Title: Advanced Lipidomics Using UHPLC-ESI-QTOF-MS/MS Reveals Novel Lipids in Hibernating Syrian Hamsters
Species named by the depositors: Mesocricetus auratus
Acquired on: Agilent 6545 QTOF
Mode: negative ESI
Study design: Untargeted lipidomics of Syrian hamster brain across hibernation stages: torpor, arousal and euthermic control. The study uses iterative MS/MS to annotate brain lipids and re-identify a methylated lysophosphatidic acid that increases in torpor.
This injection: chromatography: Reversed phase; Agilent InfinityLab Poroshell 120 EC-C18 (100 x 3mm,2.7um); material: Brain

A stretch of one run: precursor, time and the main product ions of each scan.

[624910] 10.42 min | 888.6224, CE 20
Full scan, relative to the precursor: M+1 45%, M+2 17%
59.0131;0.02
141.0147;0.03
158.9748;0.02
169.9850;0.01
173.0477;0.02
328.1959;0.02
375.6800;0.02
392.3147;0.02
407.2490;0.01
452.0986;0.02
574.4598;0.02
727.6399;0.01
802.4537;0.02
888.6231;1.00

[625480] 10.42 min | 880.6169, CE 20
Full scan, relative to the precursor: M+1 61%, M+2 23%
75.0064;0.03
141.0172;0.05
225.9909;0.02
250.2858;0.02
276.7914;0.02
385.9728;0.02
401.2379;0.05
448.9932;0.02
494.6926;0.02
573.7026;0.03
606.5194;0.02
761.0475;0.02
796.3129;0.03
880.6171;1.00

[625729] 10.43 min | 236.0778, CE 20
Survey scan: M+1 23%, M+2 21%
41.9542;0.12
48.9761;0.32
57.9759;0.28
68.0496;0.34
79.9390;0.70
132.0492;1.00
172.1347;0.31
204.1379;0.36
218.9062;0.33
227.2202;0.21

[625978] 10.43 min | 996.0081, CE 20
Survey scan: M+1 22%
92.9495;0.11
256.8429;0.12
280.1022;0.10
334.8774;0.14
339.9450;0.12
357.9316;0.28
469.9460;1.00
503.9573;0.13
581.9562;1.00
603.9637;0.47
693.9733;0.48
784.4333;0.19
805.9822;0.24
977.0668;0.11

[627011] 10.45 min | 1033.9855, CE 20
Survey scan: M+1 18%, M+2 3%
68.9949;0.09
112.9854;1.00
1033.9863;0.04

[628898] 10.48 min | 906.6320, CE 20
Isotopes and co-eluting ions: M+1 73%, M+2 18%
85.0088;0.03
122.9672;0.04
167.0083;0.03
170.9423;0.02
422.8338;0.04
464.4845;0.03
519.6873;0.02
559.2782;0.02
698.4580;0.03
698.9727;0.02
742.5361;0.09
824.5551;0.03
825.5339;0.02
906.6314;1.00

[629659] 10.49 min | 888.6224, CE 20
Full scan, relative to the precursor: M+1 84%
71.0297;0.07
122.9672;0.15
141.0150;0.33
142.0226;0.04
167.2057;0.05
369.4194;0.05
513.0071;0.05
599.2081;0.06
677.8213;0.05
711.3975;0.04
750.7490;0.06
761.0267;0.05
800.9488;0.05
888.6217;1.00

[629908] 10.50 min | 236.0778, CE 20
46.9952;0.49
79.9382;0.59
83.9837;0.15
132.0488;0.86
202.9473;0.19
216.9125;1.00

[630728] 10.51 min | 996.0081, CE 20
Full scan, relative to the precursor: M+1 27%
61.9889;0.20
185.9452;0.11
243.0222;0.13
357.9299;0.31
379.9305;0.27
469.9446;0.59
581.9301;0.18
581.9614;1.00
603.9626;0.11
693.9699;0.44
699.3402;0.11
727.9962;0.14
788.9600;0.13
805.9829;0.37

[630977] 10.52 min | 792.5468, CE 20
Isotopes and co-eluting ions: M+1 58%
61.9877;1.00
141.0180;0.15
201.8830;0.10
255.2305;0.27
437.1731;0.09
506.0102;0.10
546.4097;0.09
596.6329;0.10
603.1439;0.11
612.4680;0.12
613.9881;0.09
628.9576;0.12
683.1509;0.12
732.5609;0.11

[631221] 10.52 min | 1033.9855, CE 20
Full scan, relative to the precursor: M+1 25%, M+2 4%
68.9950;0.05
112.9854;1.00
1033.9818;0.06

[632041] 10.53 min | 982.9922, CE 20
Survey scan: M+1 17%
40.9988;0.04
61.9888;1.00
122.9677;0.09
167.9737;0.06
180.9716;0.04
223.0182;0.11
479.1047;0.07
666.5588;0.05
760.8189;0.08
806.9789;0.05
808.9912;0.22
851.1393;0.05
876.0354;0.06
968.8290;0.05

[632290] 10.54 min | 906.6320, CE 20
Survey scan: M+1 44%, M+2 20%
62.0721;0.01
85.0285;0.01
133.9537;0.02
232.1866;0.02
279.0107;0.01
332.8552;0.01
381.2640;0.01
693.7272;0.01
704.9476;0.01
741.8062;0.01
743.6813;0.01
847.1296;0.01
904.8130;0.02
906.6329;1.00

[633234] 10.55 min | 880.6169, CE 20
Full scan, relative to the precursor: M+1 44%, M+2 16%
59.0131;0.01
248.9241;0.01
271.2607;0.01
377.9933;0.01
382.6833;0.01
390.0328;0.01
406.4744;0.01
443.9597;0.01
681.8901;0.01
716.9922;0.01
731.5671;0.01
805.9731;0.01
874.4930;0.01
880.6185;1.00

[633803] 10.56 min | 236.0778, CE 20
47.9673;0.20
48.9758;0.22
52.0206;0.13
57.9766;0.13
59.9915;0.19
63.9632;0.10
79.9392;1.00
95.9789;0.10
104.0537;0.21
126.1473;0.10
132.0497;0.40
154.0056;0.08
159.9263;0.12
172.1379;0.11

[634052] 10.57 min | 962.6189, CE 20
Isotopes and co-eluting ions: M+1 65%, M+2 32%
312.8061;0.08
436.8571;0.08
457.2261;0.08
504.9867;0.08
610.9265;0.11
626.5897;0.11
709.0318;0.11
712.5245;0.08
763.9072;0.12
856.8875;0.08
865.3922;0.07
880.6200;0.47
902.6019;1.00
903.5966;0.10

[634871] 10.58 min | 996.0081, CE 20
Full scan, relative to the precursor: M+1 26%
71.0148;0.15
357.9323;0.58
379.9336;0.20
386.6905;0.15
392.0871;0.10
469.9435;0.58
481.9625;0.16
581.9556;1.00
593.9714;0.21
603.9597;0.21
693.9725;0.41
789.9930;0.13
805.9826;0.75
827.9831;0.19

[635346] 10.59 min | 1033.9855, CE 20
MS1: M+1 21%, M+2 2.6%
68.9960;0.13
112.9849;1.00
1033.9824;0.04

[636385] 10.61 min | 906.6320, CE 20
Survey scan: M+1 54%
162.9374;0.01
210.2424;0.02
384.3864;0.01
570.2943;0.01
638.9218;0.01
700.6267;0.01
714.2781;0.01
725.6254;0.01
782.8273;0.01
804.6866;0.01
812.5497;0.01
893.5653;0.02
900.8308;0.01
906.6340;1.00

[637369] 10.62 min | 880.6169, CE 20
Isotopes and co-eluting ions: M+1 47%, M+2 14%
388.0041;0.01
393.9268;0.01
446.2921;0.01
447.2864;0.01
593.2169;0.01
611.8484;0.01
710.8185;0.01
716.7789;0.01
737.8456;0.01
798.1182;0.01
838.1931;0.01
880.6174;1.00

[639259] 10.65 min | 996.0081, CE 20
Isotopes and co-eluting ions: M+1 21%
122.9687;0.16
141.0138;0.60
168.9719;0.29
223.0177;0.21
357.9310;0.58
449.1331;0.16
469.9456;1.00
554.2269;0.13
581.9572;0.77
603.9581;0.42
693.9653;0.36
705.9828;0.15
805.9803;0.47
828.0010;0.13

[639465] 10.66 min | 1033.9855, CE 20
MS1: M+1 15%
68.9953;0.07
112.9850;1.00
1033.9858;0.05

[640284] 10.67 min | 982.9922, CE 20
61.9881;1.00
121.9521;0.20
152.1053;0.23
226.0535;0.17
239.9278;0.13
386.3288;0.20
530.9887;0.15
604.9623;0.13
668.1207;0.20
806.9887;0.18
808.9930;0.42
885.8727;0.13
963.4257;0.18
982.9937;0.32

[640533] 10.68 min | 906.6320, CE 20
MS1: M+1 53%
54.9891;0.01
66.9436;0.02
85.8923;0.01
100.9323;0.03
180.8313;0.02
244.2625;0.01
391.1661;0.01
415.0523;0.01
507.7070;0.03
695.2943;0.01
773.7156;0.03
804.7475;0.02
844.2599;0.01
906.6328;1.00

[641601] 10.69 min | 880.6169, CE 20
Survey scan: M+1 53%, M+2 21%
93.9033;0.01
112.0130;0.01
116.9729;0.01
246.3044;0.01
417.2908;0.02
522.5078;0.01
570.3026;0.01
590.8413;0.03
700.9384;0.02
805.9820;0.01
833.7616;0.01
861.4135;0.01
875.9493;0.01
880.6181;1.00

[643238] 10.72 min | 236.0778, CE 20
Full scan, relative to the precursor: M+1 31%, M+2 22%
48.9756;1.00
60.9779;0.35
62.0025;0.10
79.9381;0.60
132.0495;0.68
143.0929;0.28
177.0931;0.18
218.0945;0.62
218.8327;0.29
233.0610;0.13

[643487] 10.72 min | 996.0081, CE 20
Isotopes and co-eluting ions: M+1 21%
141.0177;0.22
223.0188;0.38
245.9128;0.14
357.9308;0.44
379.9350;0.25
469.9428;0.34
581.9563;1.00
641.4108;0.12
693.9725;0.38
705.9845;0.15
706.8215;0.10
764.9154;0.10
805.9869;0.23
913.9073;0.10

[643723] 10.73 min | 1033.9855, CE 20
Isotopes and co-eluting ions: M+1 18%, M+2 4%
68.9951;0.08
112.9855;1.00
1033.9836;0.04

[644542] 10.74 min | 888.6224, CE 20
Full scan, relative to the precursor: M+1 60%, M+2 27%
46.9166;0.05
101.9167;0.07
118.8711;0.06
206.0965;0.07
256.0303;0.05
343.2209;0.06
358.1171;0.12
503.1060;0.05
665.8499;0.05
766.8101;0.10
778.0711;0.07
784.8257;0.08
884.1791;0.06
888.6234;1.00

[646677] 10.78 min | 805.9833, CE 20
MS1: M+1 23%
89.0051;0.06
146.9639;0.06
197.9619;0.05
229.0271;0.08
289.0896;0.05
365.2592;0.07
576.0513;0.10
636.2633;0.07
642.9689;0.06
705.9438;0.07
706.7842;0.06
731.5726;0.10
765.9728;0.06
805.9835;1.00

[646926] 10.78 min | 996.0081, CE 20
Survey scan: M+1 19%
79.0124;0.09
141.0171;0.19
201.2180;0.15
223.0174;0.15
357.9311;0.21
379.9354;0.20
469.9443;0.57
566.1111;0.15
581.9565;1.00
603.9539;0.31
611.5886;0.12
693.9743;0.15
805.9857;0.23
832.5455;0.10

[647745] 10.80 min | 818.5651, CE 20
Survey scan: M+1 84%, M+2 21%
47.9600;0.05
61.9886;1.00
91.0462;0.05
178.0141;0.04
199.0726;0.11
255.2361;0.05
257.2506;0.06
295.2658;0.05
520.1147;0.05
536.8903;0.06
578.3965;0.05
654.8769;0.05
663.2365;0.07
744.5583;0.05

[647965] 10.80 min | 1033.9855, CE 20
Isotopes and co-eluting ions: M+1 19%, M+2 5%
68.9961;0.05
112.9854;1.00
1033.9857;0.04

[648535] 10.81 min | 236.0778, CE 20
45.0387;0.28
48.9760;0.28
57.9758;0.34
63.9077;0.38
79.9397;0.62
114.0373;0.59
132.0462;1.00
132.0695;0.09
193.1463;0.24
217.1255;0.21

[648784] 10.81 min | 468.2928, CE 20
59.0130;0.20
61.9884;1.00
69.0347;0.05
100.9995;0.04
112.9822;0.07
141.0159;0.59
179.0599;0.03
184.0305;0.04
189.0583;0.04
286.8715;0.04
376.1445;0.06
407.2817;0.05
408.2823;0.97
409.2780;0.13

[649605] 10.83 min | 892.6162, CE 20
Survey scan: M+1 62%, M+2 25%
42.0219;0.02
83.9422;0.02
141.0137;0.03
383.7989;0.02
416.7232;0.02
435.0320;0.02
452.3422;0.02
553.2623;0.02
563.2129;0.02
614.2507;0.02
685.3230;0.02
729.1588;0.01
859.5235;0.01
892.6153;1.00

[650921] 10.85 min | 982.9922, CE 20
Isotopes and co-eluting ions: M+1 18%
59.0131;0.14
61.9888;1.00
102.9754;0.08
143.9922;0.10
400.2142;0.09
653.4534;0.08
707.9358;0.12
714.0184;0.09
805.9859;0.18
806.9882;0.11
807.9919;0.12
808.9861;0.63
890.0063;0.09
982.9849;0.35

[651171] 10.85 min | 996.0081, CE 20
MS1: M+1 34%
85.0055;0.15
151.0143;0.12
245.9180;0.24
296.0026;0.10
341.9374;0.11
357.9314;0.34
379.9308;0.35
469.9432;0.32
581.9590;0.53
603.9568;0.18
693.9739;1.00
805.9224;0.11
805.9839;0.37
975.0756;0.11

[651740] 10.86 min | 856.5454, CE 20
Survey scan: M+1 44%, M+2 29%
61.9887;0.06
141.0182;0.14
156.0095;0.12
315.7567;0.08
327.2329;0.15
418.4219;0.07
446.3027;0.15
594.9872;0.08
631.5880;0.11
774.4813;0.08
774.5432;1.00
775.5457;0.16
816.8001;0.06
856.5427;0.75

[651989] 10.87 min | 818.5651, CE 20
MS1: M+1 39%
61.9887;1.00
100.9647;0.06
115.0677;0.03
254.2166;0.09
281.2525;0.08
283.2522;0.06
393.7683;0.03
489.2453;0.04
514.9918;0.03
617.5488;0.04
654.8485;0.05
663.9861;0.04
744.5595;0.15
782.4877;0.04

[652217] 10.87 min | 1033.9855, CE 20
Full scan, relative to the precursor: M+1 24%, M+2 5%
68.9955;0.09
112.9850;1.00
1033.9832;0.04

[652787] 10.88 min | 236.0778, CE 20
44.9804;0.10
45.0056;0.05
49.9375;0.12
60.9752;0.08
66.0642;0.22
79.9388;1.00
113.0487;0.37
114.0411;0.04
132.0529;0.12
133.8564;0.11
165.1747;0.10
216.9062;0.19

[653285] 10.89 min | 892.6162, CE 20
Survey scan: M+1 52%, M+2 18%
100.0476;0.02
113.9356;0.02
134.9810;0.01
135.0300;0.01
164.0927;0.01
185.9461;0.02
248.9595;0.02
255.8913;0.01
311.3203;0.01
475.8466;0.01
722.2711;0.01
840.0063;0.01
852.4277;0.01
892.6175;1.00

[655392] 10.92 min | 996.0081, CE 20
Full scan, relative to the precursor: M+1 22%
75.0088;0.22
141.0151;0.33
357.9340;0.34
469.9445;0.62
481.9608;0.21
581.9592;1.00
603.9579;0.50
615.9788;0.27
693.9709;0.17
705.9888;0.20
727.9870;0.15
789.9835;0.16
794.1575;0.17
805.9892;0.41

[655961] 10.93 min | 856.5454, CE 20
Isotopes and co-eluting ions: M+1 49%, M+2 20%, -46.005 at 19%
181.7857;0.07
327.2275;0.14
367.2943;0.13
464.3118;0.08
590.8550;0.13
632.9294;0.12
638.0615;0.09
696.8787;0.08
754.8666;0.07
770.2971;0.07
774.5417;1.00
775.5473;0.35
795.9399;0.14
856.5477;0.31

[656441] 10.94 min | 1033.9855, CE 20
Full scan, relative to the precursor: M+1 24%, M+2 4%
68.9957;0.09
112.9853;1.00
113.9893;0.03
1033.9800;0.05

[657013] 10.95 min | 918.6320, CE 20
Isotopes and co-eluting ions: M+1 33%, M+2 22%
200.8425;0.10
377.9343;0.04
400.1725;0.08
404.3683;0.04
496.8206;0.08
548.0434;0.05
695.9844;0.04
712.4221;0.05
754.4761;0.04
782.5061;0.07
845.7241;0.08
855.0164;0.07
898.5276;0.05
918.6334;1.00

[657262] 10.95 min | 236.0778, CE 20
48.9761;0.70
74.8849;0.07
75.0203;0.23
79.9413;0.37
79.9569;0.71
93.1278;0.20
102.0360;0.66
105.1412;0.16
132.0496;1.00
177.0922;0.33
182.9309;0.21
192.1175;0.28
230.7327;0.58

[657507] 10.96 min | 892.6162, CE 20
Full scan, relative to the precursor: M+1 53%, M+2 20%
143.9919;0.01
256.9598;0.01
261.2782;0.01
325.7456;0.01
386.6913;0.01
389.1274;0.01
389.3674;0.01
400.8391;0.01
403.4464;0.01
431.8851;0.02
549.4027;0.01
576.9276;0.01
879.9407;0.02
892.6198;1.00

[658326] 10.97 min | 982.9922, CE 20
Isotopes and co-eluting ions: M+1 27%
59.0134;0.07
61.9886;1.00
122.9671;0.08
178.9399;0.08
223.0226;0.07
224.9577;0.06
649.3208;0.09
776.5406;0.06
806.9891;0.10
807.9876;0.14
808.9938;0.38
809.9874;0.09
917.5541;0.09
982.9821;0.15

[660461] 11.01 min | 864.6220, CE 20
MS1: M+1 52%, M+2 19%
96.9579;0.01
455.6520;0.01
470.0438;0.01
493.4181;0.01
516.6967;0.01
558.8964;0.01
562.8918;0.01
632.5272;0.01
700.5267;0.07
701.5291;0.01
722.9136;0.01
782.5302;0.07
783.5380;0.01
864.6232;1.00

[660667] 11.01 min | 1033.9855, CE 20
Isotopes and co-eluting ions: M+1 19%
68.9949;0.08
112.9854;1.00
1033.9832;0.03

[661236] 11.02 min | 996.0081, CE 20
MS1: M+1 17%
85.0290;0.21
163.9503;0.20
349.0684;0.15
357.9328;0.60
469.9453;0.55
481.9636;0.23
546.0846;0.27
581.9584;1.00
603.9576;0.76
693.9681;0.72
705.9852;0.42
727.9875;0.18
805.9850;0.39
827.9910;0.33

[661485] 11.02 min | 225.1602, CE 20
79.9097;0.18
80.9167;0.23
83.0492;1.00
100.9648;0.78
137.0195;0.21
137.1318;0.22
163.1104;0.28
168.1415;0.24
211.0915;0.16
222.9867;0.16
225.1634;0.58

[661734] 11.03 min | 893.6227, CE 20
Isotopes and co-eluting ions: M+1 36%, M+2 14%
160.8687;0.03
239.0514;0.04
341.1971;0.07
371.3754;0.02
405.0814;0.04
548.0068;0.04
550.5655;0.03
555.4304;0.03
565.5020;0.07
582.7593;0.03
730.0034;0.04
827.5017;0.03
837.2667;0.03
893.6264;1.00

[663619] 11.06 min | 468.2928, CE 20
43.9354;0.04
59.0135;0.43
61.9887;1.00
139.9874;0.05
141.0159;0.13
223.0192;0.03
265.0033;0.06
304.9358;0.05
304.9991;0.03
388.2809;0.06
407.2803;0.03
408.2355;0.05
408.2838;0.86
409.2803;0.09

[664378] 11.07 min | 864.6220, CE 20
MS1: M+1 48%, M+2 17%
96.9593;0.02
271.7158;0.01
393.9753;0.01
396.1921;0.01
688.1190;0.01
700.5277;0.06
700.6594;0.01
701.5289;0.01
704.0255;0.01
777.1997;0.01
782.5318;0.05
783.5872;0.01
846.4939;0.01
864.6235;1.00

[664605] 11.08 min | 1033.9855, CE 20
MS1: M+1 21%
68.9959;0.11
112.9853;1.00
1033.9839;0.04

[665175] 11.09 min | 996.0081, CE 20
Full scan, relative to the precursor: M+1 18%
75.0063;0.17
133.0779;0.17
357.9299;0.32
469.9443;0.79
481.9601;0.18
503.9562;0.16
581.9575;0.84
589.8700;0.17
593.9724;0.26
603.9575;0.94
693.9705;0.44
705.9999;0.15
805.9829;1.00
827.9841;0.26

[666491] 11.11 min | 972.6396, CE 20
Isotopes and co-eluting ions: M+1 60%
156.9477;0.06
200.2377;0.06
201.1159;0.07
262.8647;0.05
337.6624;0.08
387.4364;0.06
608.2928;0.06
700.5267;0.06
890.6386;1.00
891.6391;0.16
907.5296;0.08
912.6246;0.08
920.1985;0.05
972.6411;0.21

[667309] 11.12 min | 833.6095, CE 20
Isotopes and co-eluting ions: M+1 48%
61.9886;1.00
833.6089;0.15

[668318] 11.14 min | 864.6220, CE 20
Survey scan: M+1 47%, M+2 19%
281.2474;0.02
310.2790;0.01
362.1935;0.02
378.9474;0.01
385.0186;0.01
386.9029;0.01
401.8977;0.01
535.0162;0.01
548.8165;0.01
634.1794;0.01
700.5269;0.10
782.5350;0.08
783.5227;0.01
864.6229;1.00

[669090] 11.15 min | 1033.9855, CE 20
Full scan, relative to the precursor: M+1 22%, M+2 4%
68.9950;0.12
112.9856;1.00

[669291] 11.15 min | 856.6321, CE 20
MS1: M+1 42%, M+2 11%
65.0020;0.07
84.0109;0.13
85.0074;1.00
770.6108;0.10
771.6204;0.05
778.5992;0.06
796.6127;0.37
797.6199;0.05
798.6089;0.05
816.6141;0.10
817.6187;0.03

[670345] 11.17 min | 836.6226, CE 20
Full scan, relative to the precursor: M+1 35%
61.9883;0.30
63.9914;0.09
770.6093;0.04
778.5969;0.29
779.6068;0.06
796.6110;1.00
797.6149;0.11
798.6041;0.19
799.6029;0.04
816.6170;0.17
836.6141;0.08

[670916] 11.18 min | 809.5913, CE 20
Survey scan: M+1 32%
179.0554;0.03
231.9113;0.02
356.2766;0.02
550.7068;0.03
583.0629;0.02
593.5671;0.03
678.7077;0.03
681.2722;0.02
727.5452;0.08
771.6204;0.24
772.6173;0.02
773.6225;0.06
790.5305;0.03
809.5936;1.00

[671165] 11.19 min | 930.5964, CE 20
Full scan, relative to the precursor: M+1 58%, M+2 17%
100.9334;0.17
158.9750;1.00

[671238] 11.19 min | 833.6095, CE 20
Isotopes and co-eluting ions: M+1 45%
61.9885;1.00
833.6080;0.15

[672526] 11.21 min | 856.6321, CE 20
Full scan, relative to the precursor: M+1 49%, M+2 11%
65.0017;0.06
84.0112;0.06
85.0078;0.86
89.0246;0.03
770.6160;0.11
771.6190;0.04
778.5978;0.05
796.6263;1.00
797.6331;0.11
816.6146;0.11

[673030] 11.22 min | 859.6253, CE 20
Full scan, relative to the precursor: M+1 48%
61.9888;1.00
859.6259;0.23

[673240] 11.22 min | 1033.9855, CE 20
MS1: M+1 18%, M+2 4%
68.9956;0.10
112.9850;1.00
1033.9833;0.05

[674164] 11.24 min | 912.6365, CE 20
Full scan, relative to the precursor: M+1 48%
59.0141;0.07
68.9943;0.03
112.9852;0.39
130.9403;0.03
141.0161;0.72
528.6927;0.04
648.2822;0.03
770.5181;0.04
770.6145;0.43
771.6080;0.06
792.5958;1.00
793.6011;0.24
852.6199;0.17
853.6253;0.06

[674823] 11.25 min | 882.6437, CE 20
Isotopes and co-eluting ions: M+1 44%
65.0015;0.06
84.0120;0.06
85.0071;1.00
796.6277;0.12
804.6193;0.04
822.6251;0.27
842.6317;0.06
843.6335;0.03

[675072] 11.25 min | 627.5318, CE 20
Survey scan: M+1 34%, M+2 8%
61.9887;1.00
567.5447;0.06

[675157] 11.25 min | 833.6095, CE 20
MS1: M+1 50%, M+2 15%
61.9886;1.00
161.0444;0.04
751.5492;0.04
797.6326;0.08
798.6389;0.04
833.6097;0.57

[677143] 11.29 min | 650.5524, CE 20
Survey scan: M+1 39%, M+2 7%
65.0017;0.08
84.0109;0.08
85.0072;1.00

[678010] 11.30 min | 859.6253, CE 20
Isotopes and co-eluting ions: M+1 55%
61.9887;1.00
85.0074;0.04
108.8941;0.05
212.8812;0.04
293.1777;0.09
785.5922;0.03
799.6368;0.14
800.6429;0.03
839.5420;0.07
839.5865;0.03
842.8466;0.03
855.3108;0.04
855.5753;0.03
859.6234;0.38

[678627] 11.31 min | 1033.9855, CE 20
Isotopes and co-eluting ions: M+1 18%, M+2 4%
68.9954;0.07
112.9855;1.00
1033.9805;0.04

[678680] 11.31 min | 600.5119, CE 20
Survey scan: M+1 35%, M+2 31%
338.0814;0.24
600.5139;1.00

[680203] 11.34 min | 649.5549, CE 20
64.0050;0.04
65.0016;0.06
83.0247;0.19
84.0113;0.63
85.0076;1.00

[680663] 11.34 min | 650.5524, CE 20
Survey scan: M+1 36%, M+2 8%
65.0014;0.14
83.0246;0.03
84.0118;0.06
85.0074;1.00

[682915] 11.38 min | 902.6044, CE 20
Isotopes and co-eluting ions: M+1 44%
59.0132;0.09
141.0160;1.00

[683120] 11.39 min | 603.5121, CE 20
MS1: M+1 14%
59.0135;0.45
112.9825;0.54
139.8808;0.74
158.8468;0.41
171.0419;1.00
207.8759;0.77
267.2259;0.67
303.9210;0.46
378.8044;0.82
424.0560;0.44
516.7043;0.57
521.2812;0.32
543.3511;0.38
603.5141;0.78

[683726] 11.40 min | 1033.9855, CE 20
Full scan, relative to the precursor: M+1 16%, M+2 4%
68.9957;0.04
112.9852;1.00
1033.9889;0.04

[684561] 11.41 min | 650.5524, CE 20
59.0141;0.22
65.0016;0.17
84.0100;0.13
85.0077;1.00
211.0972;0.04
590.5501;0.63
591.5519;0.07

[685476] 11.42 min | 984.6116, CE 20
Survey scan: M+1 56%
59.0136;0.07
141.0157;1.00
223.0193;0.66
746.5676;0.05
820.6086;0.05

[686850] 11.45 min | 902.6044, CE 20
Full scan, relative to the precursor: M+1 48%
59.0138;0.10
141.0165;1.00

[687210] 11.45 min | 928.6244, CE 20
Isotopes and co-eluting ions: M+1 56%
59.0144;0.07
141.0164;1.00

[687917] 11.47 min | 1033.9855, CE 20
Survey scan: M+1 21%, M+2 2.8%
68.9960;0.10
112.9851;1.00
1033.9840;0.03

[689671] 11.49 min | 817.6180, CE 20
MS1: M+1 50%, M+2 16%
61.9883;1.00
153.9970;0.03
730.5465;0.11
743.6069;0.26
757.6284;0.15
817.6108;0.23

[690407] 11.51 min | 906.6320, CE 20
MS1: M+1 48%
118.9677;0.01
119.9455;0.01
906.6353;1.00
